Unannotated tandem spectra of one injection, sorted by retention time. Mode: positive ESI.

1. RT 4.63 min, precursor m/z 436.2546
113.059:100%
114.064:12%
141.091:6%
201.163:7%
209.076:7%
226.157:7%
251.107:7%
331.196:6%
364.233:6%
366.242:6%
399.235:12%
417.260:6%
419.137:7%
419.245:8%

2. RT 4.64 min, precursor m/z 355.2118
91.054:18%
107.084:26%
108.086:21%
157.079:20%
157.111:17%
167.106:100%
189.113:19%
287.179:19%
295.220:18%
336.242:18%
346.208:23%
353.166:52%
353.684:23%
355.211:36%

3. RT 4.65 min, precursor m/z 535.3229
122.833:22%
135.079:24%
193.122:31%
241.120:22%
249.152:26%
273.182:23%
309.160:31%
341.201:23%
419.243:29%
477.281:36%
515.288:23%
533.315:49%
533.371:28%
535.324:100%

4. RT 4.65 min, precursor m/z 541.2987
85.065:36%
105.070:34%
201.056:33%
227.111:32%
227.164:30%
273.180:32%
370.244:46%
380.181:32%
418.303:30%
507.353:49%
521.353:42%
526.175:31%
539.310:45%
541.297:100%

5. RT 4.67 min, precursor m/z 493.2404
83.048:11%
193.128:12%
227.142:13%
231.139:12%
245.176:12%
246.081:15%
249.114:41%
305.137:20%
321.220:12%
415.165:12%
457.288:14%
474.307:12%
491.268:24%
493.244:100%

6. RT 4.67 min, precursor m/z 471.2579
97.105:22%
163.112:29%
189.114:29%
195.101:27%
225.116:39%
227.126:100%
245.097:21%
245.139:73%
283.156:39%
295.220:25%
323.129:25%
453.241:46%
454.249:30%
471.257:25%

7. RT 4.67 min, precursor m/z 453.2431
107.049:14%
163.093:14%
165.070:19%
189.130:14%
227.130:21%
233.072:15%
287.109:15%
328.095:18%
365.673:16%
433.224:18%
437.259:29%
451.271:21%
451.305:25%
453.248:100%

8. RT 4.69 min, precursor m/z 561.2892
125.097:31%
177.062:36%
189.109:38%
227.128:100%
245.138:54%
373.190:46%
387.199:46%
401.212:31%
443.258:31%
507.268:33%
525.266:33%
541.313:32%
543.285:36%
559.327:51%

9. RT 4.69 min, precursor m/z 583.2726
99.057:20%
179.071:20%
263.040:20%
267.159:22%
340.055:20%
373.190:21%
395.182:40%
423.189:30%
424.199:27%
486.309:31%
580.321:31%
580.366:32%
581.364:58%
583.277:100%

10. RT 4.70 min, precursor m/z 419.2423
95.098:19%
159.109:18%
163.138:19%
167.064:20%
175.162:19%
181.022:18%
234.122:23%
240.129:28%
245.070:18%
253.119:19%
311.114:32%
399.243:29%
417.226:27%
419.245:100%

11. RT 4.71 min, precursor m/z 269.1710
138.101:24%
159.034:30%
167.076:28%
173.110:22%
179.135:25%
189.168:25%
215.078:27%
223.132:87%
224.131:51%
226.092:23%
231.036:25%
251.201:27%
263.059:25%
269.173:100%

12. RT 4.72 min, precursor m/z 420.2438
83.048:66%
129.068:73%
161.092:77%
162.069:66%
167.106:73%
188.146:77%
225.111:66%
247.088:64%
255.167:70%
322.177:64%
401.243:75%
412.179:75%
413.766:86%
420.249:100%

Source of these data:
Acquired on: maXis
Study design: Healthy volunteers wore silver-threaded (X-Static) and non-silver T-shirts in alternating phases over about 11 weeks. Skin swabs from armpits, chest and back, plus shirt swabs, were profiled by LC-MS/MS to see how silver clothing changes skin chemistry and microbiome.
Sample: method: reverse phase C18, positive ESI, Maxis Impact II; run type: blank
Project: Lululemon clothes study
Keywords: clothes, beauty
Accession: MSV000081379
